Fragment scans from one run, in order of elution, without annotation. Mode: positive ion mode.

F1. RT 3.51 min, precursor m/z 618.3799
88.1116;129
425.3300;8
441.3229;14
455.3522;20
500.1522;24
531.2693;6
531.2925;13
558.1750;12
558.3434;12
559.1761;47
583.4065;7
583.4586;7
600.4288;5
601.4086;12
601.5249;8
616.3947;6
618.3826;1000

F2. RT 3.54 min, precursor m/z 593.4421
89.0600;29
133.0867;47
177.1108;28
221.1358;15
265.1598;10
279.2317;21
309.1932;14
339.2608;9
341.3373;14
458.7908;28
540.4388;14
558.4553;36
575.4253;9
575.4650;15
576.3562;18
576.4119;9
576.4257;9
576.4681;35
584.9276;161
585.4319;30
591.5464;12
593.4420;1000

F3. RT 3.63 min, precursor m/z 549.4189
89.0595;29
119.0876;21
133.0852;68
177.1131;49
199.1240;16
221.1440;20
243.1604;18
252.1973;21
317.1068;59
335.1105;22
406.2564;19
459.2729;32
489.2278;13
489.2537;117
532.2621;27
532.2946;20
532.4237;29
532.4520;34
540.9058;333
541.4015;34
541.4186;15
549.4178;1000

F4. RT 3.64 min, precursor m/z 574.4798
119.0851;21
135.1190;34
149.0221;384
159.1173;27
205.0863;264
243.2055;33
259.2130;31
277.2143;106
279.1599;1000
279.2347;172
296.1821;101
302.2166;25
401.3286;29
433.3398;30
473.3687;81
473.3868;31
521.4517;54
539.4243;22
539.4476;74
556.4520;76
557.4586;784
574.4755;552

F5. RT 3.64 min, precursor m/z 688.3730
105.0713;51
149.0217;98
271.1399;43
279.1643;66
280.1585;39
285.1730;41
313.1331;56
391.2882;190
392.2827;110
392.3085;44
393.2935;104
413.2145;58
431.2314;280
465.1826;34
511.2512;62
533.2912;58
549.2820;99
551.2885;447
671.3239;115
671.3506;428
671.5117;55
688.3717;1000

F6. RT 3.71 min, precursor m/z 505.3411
57.0732;40
59.0619;151
89.0593;156
115.0844;74
133.0630;38
133.0865;252
149.0183;69
177.1108;114
199.1232;93
221.1379;53
265.1593;39
362.2285;156
370.7372;52
391.2815;35
447.3657;88
459.2888;57
487.4038;53
488.2883;53
488.3678;39
496.8769;858
503.3050;107
505.3407;1000

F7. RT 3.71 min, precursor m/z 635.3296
163.1112;17
219.1738;30
223.0488;6
241.1949;11
271.2077;14
279.1125;12
297.1263;7
305.0421;8
335.1828;14
361.0962;18
411.0840;7
467.1410;55
523.2014;123
579.2626;164
579.3550;5
618.1750;5
633.3258;7
635.3269;1000

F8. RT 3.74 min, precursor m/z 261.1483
98.9743;1000
99.9766;222
140.0038;371
141.0065;276
141.0389;72
142.0810;43
158.9991;229
159.0247;56
159.0313;116
159.9688;68
159.9937;51
160.0042;119
200.0197;51
200.0588;51
200.9910;51
201.0250;51
201.0580;244
220.0536;53
220.0908;66
226.1976;54
242.9285;126
244.1565;42

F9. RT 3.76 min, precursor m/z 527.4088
59.0625;29
89.0585;22
133.0865;28
136.0752;15
137.0726;14
177.1107;27
221.1431;15
255.2353;37
341.3524;14
353.2092;14
467.3196;16
467.3477;25
474.4376;18
491.4437;13
496.8604;23
509.4127;30
510.3748;29
510.4540;17
518.8889;189
518.9063;33
525.7201;13
527.4077;1000

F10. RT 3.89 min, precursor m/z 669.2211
59.0617;121
184.0691;7
219.1767;35
237.1673;8
279.0901;11
279.1054;21
280.2386;15
391.3052;14
413.2668;22
597.4661;44
608.8810;22
609.3388;22
616.1911;42
633.4106;23
633.4299;23
652.3213;9
652.3701;16
652.4438;42
669.2234;1000

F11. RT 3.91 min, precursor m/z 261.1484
98.9766;1000
99.9782;268
113.0613;73
135.1230;60
139.9953;98
140.0039;149
140.9582;102
141.0054;319
141.0480;81
142.0370;82
158.9965;230
159.0325;389
159.9942;108
160.0382;390
178.0598;91
200.0288;105
201.0210;186
201.0559;73
201.0697;122
226.1775;172
243.1079;107
244.1297;348

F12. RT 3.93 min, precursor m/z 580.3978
119.0852;236
133.0726;22
184.0715;62
263.2345;24
301.1411;893
302.1456;1000
429.2975;41
443.2867;42
526.4975;32
527.4477;24
527.4931;24
544.4971;79
545.3642;41
545.4433;25
562.4854;244
563.3745;879
563.4844;20
563.5052;20
580.4023;554

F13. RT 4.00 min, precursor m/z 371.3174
57.0719;24
59.0617;355
71.0876;117
83.0485;86
101.0611;156
111.0455;227
129.0543;938
147.0661;299
149.1297;26
164.9542;41
177.0932;56
241.1743;172
241.1852;63
259.1860;74
259.2003;51
268.9710;86
268.9918;52
310.3148;74
312.3296;74
354.3364;96
354.3552;89
371.3188;1000

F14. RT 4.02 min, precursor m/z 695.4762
184.0777;29
219.1738;502
242.1114;44
303.1512;21
408.2572;29
460.2859;34
579.5316;25
579.5638;22
580.5398;1000
622.3878;21
635.3687;36
678.4185;55
678.4525;275
678.5091;74
695.4832;691

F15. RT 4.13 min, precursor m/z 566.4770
88.1125;130
147.1168;29
287.2704;24
369.3512;1000
479.3718;21
513.4322;26
566.4728;648

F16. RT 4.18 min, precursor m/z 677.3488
59.0622;59
399.3169;18
616.1752;69
617.1835;737
617.3724;15
617.4016;53
617.4487;19
619.4044;34
677.3516;1000

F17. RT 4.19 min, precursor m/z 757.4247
59.0604;25
184.0703;42
184.0806;11
367.2311;32
367.2570;36
413.2665;34
549.2319;29
653.3704;63
697.3395;11
697.3749;55
697.4172;49
757.4227;1000

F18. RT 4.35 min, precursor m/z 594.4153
119.0858;282
279.2321;107
301.1389;30
307.2255;47
316.1750;39
405.3835;39
413.3852;35
427.2827;48
439.2802;40
443.3146;38
457.2938;75
476.2238;31
487.0578;48
513.4564;34
523.4262;45
523.4573;107
531.4772;30
541.4661;391
559.4720;307
577.3908;1000
577.4895;239
594.4183;843

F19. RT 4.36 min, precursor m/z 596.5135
133.0864;29
177.1094;24
263.2292;21
279.2322;29
281.2416;31
307.2634;25
317.1190;34
318.1221;35
341.3419;22
385.3609;20
515.4796;139
515.5073;26
525.4658;82
533.4955;59
543.4797;339
561.4910;563
578.3591;21
578.4654;23
579.3901;31
579.4171;26
579.4934;750
596.5105;1000

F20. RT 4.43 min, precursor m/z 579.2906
301.1416;1000
543.4804;26
544.4822;44
561.4866;56
562.4944;174
579.2944;256

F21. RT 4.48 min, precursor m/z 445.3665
59.0631;57
164.9847;84
165.0919;76
167.0691;278
174.1448;37
175.1510;42
179.0019;117
185.1165;55
203.1098;38
217.1215;38
247.0657;83
296.9921;80
307.3011;63
312.2972;108
344.3521;46
399.3610;59
403.3534;39
409.3396;41
410.3654;95
427.2526;1000
427.3610;509
428.3822;285

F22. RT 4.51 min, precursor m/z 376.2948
55.0560;32
57.0755;11
81.0686;13
88.1102;47
98.0730;14
153.0531;9
256.9707;57
267.2704;105
316.0196;63
341.2187;39
341.2649;39
341.2893;66
341.3024;249
356.2491;121
359.2008;27
359.2255;94
359.3078;81
359.3386;40
376.2980;1000

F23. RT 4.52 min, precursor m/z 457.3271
59.0640;38
88.1108;39
155.0299;14
173.0462;51
285.1635;112
286.2477;19
323.2211;20
334.9177;10
345.9528;41
368.3358;32
390.3434;44
397.2897;276
416.2695;96
416.2947;11
422.4034;23
440.3416;35
440.3823;35
440.4171;23
440.4394;12
457.3321;1000

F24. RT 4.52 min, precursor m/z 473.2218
117.0098;21
147.0206;144
147.1169;39
159.0197;21
165.0307;61
210.9917;38
229.0030;61
305.0360;70
361.0989;154
417.1607;1000
473.2240;462

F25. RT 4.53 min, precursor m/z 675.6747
124.9995;43
184.0739;1000
185.0763;332
186.0777;154
321.3098;31
338.3446;450
397.2875;36
615.1884;24
616.1754;192
675.6774;162

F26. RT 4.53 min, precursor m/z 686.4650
149.0232;338
167.0347;81
184.0717;34
205.0875;87
261.1468;29
279.1599;329
296.1853;21
391.2861;1000
408.3177;61
644.3008;65
645.3058;428
686.4662;271

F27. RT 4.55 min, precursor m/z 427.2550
88.1131;10
105.0302;9
129.0531;9
164.9825;113
165.0921;11
176.9815;9
178.9986;192
180.9785;38
185.1134;17
192.9769;36
194.9932;13
195.0044;11
210.9900;7
247.0660;88
261.0749;48
263.0512;33
329.1486;12
341.1316;9
409.3494;31
410.3926;52
410.4217;9
427.2518;1000

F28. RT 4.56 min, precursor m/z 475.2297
147.0190;65
147.1158;23
148.0236;30
149.0253;22
165.0301;21
229.0017;23
279.1144;20
307.0407;24
335.1780;32
361.0974;26
362.1007;35
363.1013;71
417.1581;99
418.1639;290
419.1657;1000
475.2284;783

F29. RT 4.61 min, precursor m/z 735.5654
114.0944;22
115.0872;20
115.0942;10
184.0734;248
479.3393;21
509.1931;20
572.5464;9
617.1646;37
621.3049;41
621.3207;20
621.3323;26
622.3216;272
622.3615;6
717.5240;12
717.5715;49
718.4631;10
735.5642;1000

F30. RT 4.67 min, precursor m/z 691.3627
71.0614;148
184.0721;47
301.1450;10
413.2663;42
640.7788;6
660.8918;5
661.3961;10
691.3636;1000

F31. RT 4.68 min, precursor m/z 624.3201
223.0511;17
224.0567;14
225.0581;12
272.2085;11
273.2125;10
280.1186;17
281.1216;16
335.1775;10
336.1801;17
337.1828;20
338.1849;11
399.0679;11
435.1614;10
454.1282;12
455.1267;29
456.1326;37
510.1951;19
511.1917;106
512.1942;167
567.2604;44
568.2560;160
624.3221;1000

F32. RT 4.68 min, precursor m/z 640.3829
223.0519;33
224.0553;27
271.2067;23
272.2098;28
273.2120;20
279.1149;31
280.1186;37
281.1213;23
335.1783;28
336.1815;52
337.1844;43
454.1279;55
455.1306;68
509.1882;34
510.1906;172
511.1935;293
566.2535;96
567.2563;296
622.3167;70
623.3185;1000

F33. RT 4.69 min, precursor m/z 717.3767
97.0771;275
124.9987;15
184.0732;429
537.5200;22
555.5253;37
621.2953;20
643.3089;24
681.5436;31
699.5710;13
717.3852;1000

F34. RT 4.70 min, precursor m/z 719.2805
97.0768;5
99.0932;19
184.0728;131
367.1006;7
471.0879;5
603.1929;5
621.2197;7
621.2918;6
659.2518;20
659.2796;10
661.5208;10
677.2706;7
701.5679;20
716.9878;6
719.2828;1000

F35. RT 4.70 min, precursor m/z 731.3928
111.0527;51
111.0914;501
184.0747;147
301.1122;27
321.2553;36
414.2946;112
463.3247;14
463.3432;19
616.1975;39
621.3094;45
643.2955;43
696.5267;77
696.5987;18
713.4944;259
713.5460;18
714.5450;24
714.5712;24
714.5876;70
731.3943;1000

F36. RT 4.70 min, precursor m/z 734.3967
114.0905;59
184.0739;29
509.1891;68
565.2477;49
621.3124;1000
717.4786;27
734.4001;862

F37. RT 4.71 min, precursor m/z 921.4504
301.1404;177
643.2970;1000
921.4490;689

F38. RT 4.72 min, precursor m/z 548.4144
119.0814;5
155.0106;6
173.0216;7
376.3944;129
394.4044;84
474.3725;16
530.4027;109
546.6660;16
548.4076;1000

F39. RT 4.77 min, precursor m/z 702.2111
147.0664;9
184.0731;209
207.0310;24
223.0641;80
266.9991;56
281.0521;110
297.0840;62
315.0988;15
341.0189;150
355.0719;380
371.1026;392
429.0903;284
445.1220;279
463.1282;16
503.1100;13
519.1418;23
643.2946;279
644.2985;451
651.1442;15
667.1805;111
685.1948;22
702.2193;1000

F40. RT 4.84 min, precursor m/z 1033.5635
413.2664;428
643.2928;557
1033.5729;1000

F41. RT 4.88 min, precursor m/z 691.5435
184.0728;172
301.1422;310
413.2676;1000
691.5387;734

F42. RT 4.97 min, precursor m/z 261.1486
81.0724;134
88.1156;140
98.9750;1000
99.9764;56
99.9848;93
128.9507;42
139.9970;432
141.0029;310
141.0487;44
159.0318;212
159.9984;486
160.0363;378
169.0771;194

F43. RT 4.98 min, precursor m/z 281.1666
122.0313;38
123.0359;31
149.0223;722
150.0260;896
151.0276;1000
205.0850;52
206.0895;107
207.0923;210
281.1663;290

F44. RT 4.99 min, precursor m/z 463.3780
123.1180;25
137.0601;26
139.0749;26
151.0711;21
161.0857;23
165.0886;19
167.0703;25
177.0871;53
181.0838;17
342.0197;23
347.3082;46
399.3633;76
403.3625;97
409.3499;20
417.3700;53
421.3549;15
427.3508;106
428.3485;31
435.3836;46
445.3719;468
446.1310;21
463.3779;1000

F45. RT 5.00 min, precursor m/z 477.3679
59.0620;285
177.1088;7
215.1481;8
305.0319;60
335.1831;38
361.1047;85
361.2899;40
417.1590;259
417.3387;43
435.3395;22
435.3483;110
445.3472;33
445.3673;134
449.3625;45
459.4142;57
460.2769;23
460.2981;79
477.3748;1000

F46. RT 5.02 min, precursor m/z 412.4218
59.0606;545
88.1198;109
93.0684;56
109.0989;40
125.1031;173
125.1284;65
301.1433;33
354.3676;291
363.3244;74
382.7584;38
395.3507;115
395.3858;1000
395.4137;269
412.4195;269

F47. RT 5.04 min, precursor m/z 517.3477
59.0622;344
165.0931;192
429.3359;618
458.4204;319
459.4470;160
499.3629;1000

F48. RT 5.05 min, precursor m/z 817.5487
163.1105;37
179.1063;14
219.1763;93
346.1774;11
364.1931;13
470.2315;38
503.2871;16
514.4621;15
526.2943;45
576.2755;120
632.3344;207
638.4792;12
688.3943;520
697.5276;51
713.4847;24
713.5129;18
744.4616;154
757.5439;32
758.5631;13
759.5804;41
800.5350;56
817.5544;1000

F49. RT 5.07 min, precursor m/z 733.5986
184.0727;241
675.5453;1000
733.5979;198

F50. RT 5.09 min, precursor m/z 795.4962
184.0756;81
301.1401;46
304.0265;20
514.4608;98
638.4522;212
675.5330;29
675.5535;54
676.5502;21
677.5491;73
697.5220;867
698.5226;32
713.5007;193
713.5354;23
735.4741;26
736.4391;27
737.5440;65
737.5684;22
743.5391;19
765.5311;35
795.5059;1000

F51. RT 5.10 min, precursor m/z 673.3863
120.0918;147
184.0709;1000
258.0142;108
395.3160;67
656.4537;172
673.3893;696

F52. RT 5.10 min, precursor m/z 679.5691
59.0615;395
184.0731;1000
185.0746;411
186.0772;637
187.0781;143
188.0822;46
619.1886;44
676.5740;116
677.2123;72

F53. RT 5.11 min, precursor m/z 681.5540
335.1800;8
433.1491;6
453.1292;6
468.4734;23
474.4751;13
480.4828;7
492.4731;14
498.4882;110
509.1860;8
565.2489;20
621.3118;103
622.4792;263
639.3303;12
679.4028;6
681.5555;1000

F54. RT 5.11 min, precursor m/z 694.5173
184.0718;8
252.2343;6
253.2549;7
280.2638;14
346.0155;9
407.2563;8
414.2772;6
448.7910;16
474.4698;59
475.4567;6
492.4785;71
579.5364;246
602.9833;5
635.4362;10
654.4178;28
664.9804;60
665.4726;6
677.5032;9
692.2881;11
694.5235;1000

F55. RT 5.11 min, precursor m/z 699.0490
146.9817;46
184.0761;22
475.4724;31
493.4856;32
514.4650;106
515.4660;578
516.4681;343
638.4417;92
638.4814;22
639.1555;32
639.4576;1000
640.4620;598
641.4751;26
696.2905;46
697.5392;135

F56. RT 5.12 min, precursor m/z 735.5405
184.0748;150
185.0745;44
514.4521;25
617.1827;142
638.4476;33
675.2421;27
676.4754;48
676.5532;136
677.5543;1000
697.5338;99
705.5249;51
735.5366;356

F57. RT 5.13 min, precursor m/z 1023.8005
184.0708;165
518.4811;33
518.5021;110
519.4810;64
519.4999;238
536.4897;67
537.5115;45
638.4612;515
639.4772;37
675.5483;1000
676.5396;75
676.5766;38
686.5328;38
697.5234;570
697.5610;150
698.5319;51
843.6000;105
843.6431;42
861.6203;113
1005.6225;138
1005.6711;144
1023.8043;664

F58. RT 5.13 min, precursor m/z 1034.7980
514.4630;45
638.4527;159
639.4606;22
697.5260;1000
698.5321;103
1034.8029;612

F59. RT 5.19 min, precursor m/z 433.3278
57.0729;129
71.0848;185
85.1032;186
99.1183;113
107.0866;47
119.0846;74
120.0888;25
127.1465;197
141.1613;72
149.0219;1000
167.0746;59
275.1630;228
275.1739;128
288.2403;39
289.1770;189
289.1900;106
416.2083;69
416.2256;23
416.2486;162

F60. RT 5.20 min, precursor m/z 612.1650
207.0313;107
223.0651;206
265.0229;71
266.9952;54
281.0527;1000
297.0836;501
299.0585;128
355.0718;771
371.0968;52
371.1145;32
373.0891;63
487.0560;44
487.0691;22
595.1203;79
595.1488;235
595.4509;56
610.2170;33
612.1669;840

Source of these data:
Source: Homo sapiens
Study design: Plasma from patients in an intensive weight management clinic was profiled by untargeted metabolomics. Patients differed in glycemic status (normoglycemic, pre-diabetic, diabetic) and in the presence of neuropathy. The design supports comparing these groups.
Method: reversed-phase LC-MS QTOF positive mode
Neuropathy: no neuropathy
Clinical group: Pre-diabetic
Material: plasma
Study: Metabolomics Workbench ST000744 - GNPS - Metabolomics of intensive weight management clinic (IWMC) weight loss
